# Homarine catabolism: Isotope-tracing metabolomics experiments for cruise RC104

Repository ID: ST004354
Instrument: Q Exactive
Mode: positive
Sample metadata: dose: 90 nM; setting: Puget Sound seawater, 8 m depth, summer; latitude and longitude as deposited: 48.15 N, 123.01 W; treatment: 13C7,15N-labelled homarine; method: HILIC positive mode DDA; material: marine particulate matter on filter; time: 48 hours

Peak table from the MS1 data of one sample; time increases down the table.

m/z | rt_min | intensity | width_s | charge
121.0964 | 9.17 | 8.7e3 | 9 | -
119.0834 | 9.20 | 3.7e4 | 19 | -
169.0606 | 9.20 | 2.3e4 | 15 | -
217.0886 | 9.20 | 1.4e4 | 76 | -
294.1808 | 9.20 | 9.9e3 | 7 | -
226.1183 | 9.22 | 9.5e3 | 21 | -
140.0375 | 9.24 | 2.7e4 | 26 | -
154.1338 | 9.24 | 1.2e4 | 12 | -
185.0920 | 9.24 | 1.1e4 | 16 | -
226.1071 | 9.24 | 9.6e3 | 15 | -
158.0147 | 9.24 | 9.2e3 | 21 | -
315.1546 | 9.26 | 2.2e4 | 26 | -
96.0812 | 9.26 | 2.2e4 | 123 | -
347.8860 | 9.26 | 1.9e4 | 47 | -
213.1596 | 9.26 | 1.0e4 | 25 | -
222.1156 | 9.26 | 9.8e3 | 17 | -
384.4023 | 9.26 | 9.4e3 | 26 | -
159.1127 | 9.26 | 9.4e3 | 16 | -
198.1236 | 9.29 | 3.9e4 | 20 | -
188.1280 | 9.29 | 2.3e4 | 47 | -
120.0931 | 9.29 | 1.2e4 | 11 | -
166.0733 | 9.29 | 1.0e4 | 9 | -
175.1157 | 9.31 | 1.5e4 | 22 | -
155.5819 | 9.31 | 1.1e4 | 8 | -
93.0451 | 9.33 | 3.0e4 | 124 | -
194.1022 | 9.33 | 1.9e4 | 20 | -
224.9482 | 9.33 | 1.7e4 | 32 | -
290.8594 | 9.33 | 1.6e4 | 50 | -
255.0205 | 9.33 | 1.3e4 | 10 | -
133.0632 | 9.33 | 1.2e4 | 6 | -
89.0714 | 9.33 | 1.2e4 | 72 | -
492.3232 | 9.33 | 9.6e3 | 19 | -
179.0636 | 9.33 | 9.3e3 | 17 | -
100.0247 | 9.35 | 7.5e4 | 68 | -
168.0598 | 9.35 | 2.8e4 | 15 | -
204.9643 | 9.35 | 2.6e4 | 42 | -
121.0397 | 9.35 | 2.6e4 | 39 | -
244.1177 | 9.35 | 2.3e4 | 10 | -
132.0655 | 9.35 | 1.4e4 | 28 | -
288.9338 | 9.35 | 1.4e4 | 36 | -
216.1228 | 9.35 | 1.1e4 | 12 | -
144.1382 | 9.35 | 1.1e4 | 24 | -
159.0764 | 9.37 | 4.8e4 | 25 | -
171.0490 | 9.37 | 4.6e4 | 52 | -
173.0470 | 9.37 | 4.6e4 | 52 | -
154.5828 | 9.37 | 2.3e4 | 12 | -
158.9860 | 9.37 | 2.2e4 | 24 | -
155.5824 | 9.37 | 2.0e4 | 9 | -
91.0421 | 9.37 | 1.5e4 | 71 | -
349.8838 | 9.37 | 1.3e4 | 46 | -
194.1175 | 9.39 | 7.3e4 | 217 | -
109.0763 | 9.39 | 6.8e4 | 16 | -
119.0686 | 9.39 | 5.9e4 | 260 | -
110.0841 | 9.39 | 5.4e4 | 16 | -
196.0637 | 9.39 | 1.9e4 | 18 | -
186.0422 | 9.39 | 1.6e4 | 33 | -
143.0301 | 9.39 | 1.6e4 | 36 | -
216.0715 | 9.39 | 1.5e4 | 12 | -
258.1083 | 9.39 | 1.4e4 | 21 | -
345.8882 | 9.39 | 1.3e4 | 17 | -
184.1807 | 9.39 | 1.0e4 | 61 | -
156.9905 | 9.42 | 4.6e4 | 121 | -
126.0413 | 9.42 | 3.5e4 | 91 | -
224.0948 | 9.42 | 2.9e4 | 25 | -
202.1072 | 9.42 | 1.7e4 | 20 | -
167.0613 | 9.42 | 1.0e4 | 30 | -
137.0709 | 9.44 | 1.6e4 | 24 | -
272.1490 | 9.44 | 1.6e4 | 17 | -
102.0222 | 9.44 | 1.4e4 | 72 | -
396.9696 | 9.44 | 1.4e4 | 37 | -
234.1850 | 9.44 | 1.4e4 | 62 | -
124.0039 | 9.44 | 9.6e3 | 33 | -
231.9826 | 9.44 | 9.4e3 | 11 | -
197.0395 | 9.46 | 4.4e4 | 51 | -
125.0445 | 9.46 | 4.2e4 | 89 | -
142.0541 | 9.46 | 3.9e4 | 94 | -
84.0579 | 9.46 | 2.1e4 | 17 | -
184.0443 | 9.46 | 1.9e4 | 38 | -
131.0815 | 9.46 | 1.6e4 | 28 | -
437.9963 | 9.46 | 1.3e4 | 32 | -
302.9344 | 9.46 | 1.2e4 | 45 | -
117.0677 | 9.49 | 7.9e4 | 7 | -
288.2026 | 9.49 | 4.1e4 | 28 | -
332.1923 | 9.49 | 1.3e4 | 18 | -
131.0895 | 9.49 | 1.0e4 | 13 | -
192.1229 | 9.51 | 4.6e4 | 36 | -
202.9663 | 9.51 | 2.2e4 | 42 | -
240.1089 | 9.51 | 2.2e4 | 20 | -
330.9256 | 9.51 | 1.3e4 | 29 | -
304.2478 | 9.51 | 1.1e4 | 15 | -
147.0763 | 9.51 | 9.9e3 | 44 | -
321.8717 | 9.51 | 9.4e3 | 8 | -
393.8051 | 9.51 | 9.3e3 | 11 | -
160.1331 | 9.53 | 4.8e4 | 31 | -
164.0915 | 9.53 | 4.4e4 | 57 | -
145.0970 | 9.53 | 3.3e4 | 24 | -
283.9727 | 9.53 | 2.3e4 | 28 | -
242.9462 | 9.53 | 2.3e4 | 33 | -
120.0656 | 9.53 | 1.6e4 | 29 | -
175.1440 | 9.53 | 1.3e4 | 21 | -
220.1177 | 9.53 | 1.1e4 | 25 | -
215.1389 | 9.53 | 9.9e3 | 8 | -
273.2533 | 9.53 | 8.9e3 | 35 | -
176.1280 | 9.55 | 5.7e4 | 21 | -
220.0929 | 9.55 | 4.2e4 | 15 | -
114.0552 | 9.55 | 3.4e4 | 21 | -
95.0495 | 9.55 | 2.7e4 | 23 | -
140.9971 | 9.55 | 1.3e4 | 58 | -
245.1494 | 9.55 | 1.1e4 | 26 | -
87.0922 | 9.57 | 9.3e4 | 206 | -
121.0875 | 9.57 | 5.9e4 | 15 | -
122.0845 | 9.57 | 5.2e4 | 13 | -
199.0375 | 9.57 | 4.9e4 | 47 | 1
244.9441 | 9.57 | 2.6e4 | 42 | -
260.9904 | 9.57 | 2.4e4 | 17 | -
182.1175 | 9.57 | 2.3e4 | 15 | -
68.0501 | 9.57 | 1.9e4 | 9 | -
332.9235 | 9.57 | 1.7e4 | 34 | -
245.0588 | 9.57 | 1.2e4 | 16 | -
258.9238 | 9.57 | 1.1e4 | 14 | -
120.0842 | 9.57 | 1.1e4 | 15 | -
145.9854 | 9.57 | 1.1e4 | 15 | -
120.0783 | 9.57 | 1.0e4 | 9 | -
185.0770 | 9.57 | 1.0e4 | 24 | -
180.0728 | 9.57 | 9.9e3 | 16 | -
123.0072 | 9.57 | 9.8e3 | 40 | -
104.1073 | 9.57 | 9.7e3 | 12 | -
195.1209 | 9.57 | 9.6e3 | 12 | -
140.0211 | 9.60 | 3.0e4 | 127 | -
285.9705 | 9.60 | 2.5e4 | 35 | -
84.0118 | 9.60 | 2.4e4 | 72 | -
116.0479 | 9.60 | 1.7e4 | 14 | -
121.0812 | 9.60 | 1.5e4 | 11 | -
143.0550 | 9.60 | 9.4e3 | 50 | -
239.0211 | 9.62 | 4.4e4 | 32 | -
115.7479 | 9.62 | 2.0e4 | 15 | -
258.9925 | 9.62 | 2.0e4 | 17 | -
263.1599 | 9.62 | 1.9e4 | 19 | -
140.0042 | 9.62 | 1.3e4 | 42 | -
442.1913 | 9.62 | 1.2e4 | 41 | -
227.0179 | 9.62 | 1.1e4 | 49 | -
286.9359 | 9.62 | 9.4e3 | 21 | -
384.3579 | 9.62 | 9.3e3 | 24 | -
156.1018 | 9.64 | 6.5e4 | 21 | -
116.3949 | 9.64 | 2.0e4 | 13 | -
314.0007 | 9.64 | 1.7e4 | 24 | -
117.1136 | 9.64 | 1.5e4 | 20 | -
234.1334 | 9.64 | 1.2e4 | 20 | -
161.0378 | 9.64 | 9.8e3 | 19 | -
184.1331 | 9.66 | 5.7e4 | 19 | -
161.0959 | 9.66 | 3.0e4 | 46 | -
329.0572 | 9.66 | 1.6e4 | 13 | -
99.0556 | 9.66 | 1.2e4 | 23 | -
226.1072 | 9.66 | 1.0e4 | 30 | -
146.0923 | 9.69 | 9.2e4 | 17 | -
252.1439 | 9.69 | 5.0e4 | 16 | -
303.9363 | 9.69 | 1.3e4 | 12 | -
226.0213 | 9.69 | 1.1e4 | 37 | -
272.1425 | 9.69 | 9.9e3 | 12 | -
203.1025 | 9.69 | 9.5e3 | 20 | -
143.0676 | 9.71 | 8.1e4 | 15 | -
101.0255 | 9.71 | 1.7e4 | 15 | -
153.0900 | 9.71 | 1.2e4 | 12 | -
168.0435 | 9.73 | 6.9e4 | 127 | -
124.0375 | 9.73 | 4.4e4 | 96 | -
186.1124 | 9.73 | 4.4e4 | 26 | -
140.0105 | 9.73 | 3.2e4 | 31 | -
95.0495 | 9.73 | 3.0e4 | 5 | -
167.0493 | 9.73 | 2.9e4 | 69 | -
203.1389 | 9.73 | 2.0e4 | 30 | -
116.0021 | 9.73 | 1.4e4 | 85 | -
396.3946 | 9.73 | 1.3e4 | 8 | -
89.0795 | 9.73 | 1.3e4 | 31 | -
313.1429 | 9.73 | 1.1e4 | 66 | -
200.0682 | 9.73 | 9.8e3 | 13 | -
208.1694 | 9.73 | 9.0e3 | 7 | -
258.1334 | 9.75 | 1.4e4 | 12 | -
379.8261 | 9.75 | 1.4e4 | 13 | -
157.0970 | 9.77 | 6.3e4 | 20 | -
132.4951 | 9.77 | 1.7e4 | 8 | -
145.0988 | 9.77 | 1.7e4 | 15 | -
176.9921 | 9.77 | 9.7e3 | 12 | -
259.0326 | 9.79 | 3.1e4 | 22 | -
244.9120 | 9.79 | 1.6e4 | 17 | -
309.8568 | 9.79 | 1.0e4 | 11 | -
216.1228 | 9.79 | 9.8e3 | 23 | -
98.9845 | 9.82 | 8.9e4 | 39 | -
182.0939 | 9.82 | 6.4e4 | 17 | -
84.0579 | 9.82 | 2.4e4 | 15 | -
152.0739 | 9.82 | 2.2e4 | 12 | -
138.9734 | 9.82 | 1.7e4 | 17 | -
259.1285 | 9.82 | 1.7e4 | 17 | -
228.0992 | 9.82 | 1.5e4 | 13 | -
295.8827 | 9.82 | 1.1e4 | 10 | -
142.0097 | 9.82 | 1.1e4 | 12 | -
112.0620 | 9.82 | 8.8e3 | 15 | -
113.0711 | 9.82 | 8.6e3 | 15 | -
172.1330 | 9.84 | 5.3e4 | 23 | -
181.1083 | 9.84 | 1.8e4 | 8 | -
286.9762 | 9.84 | 1.2e4 | 9 | -
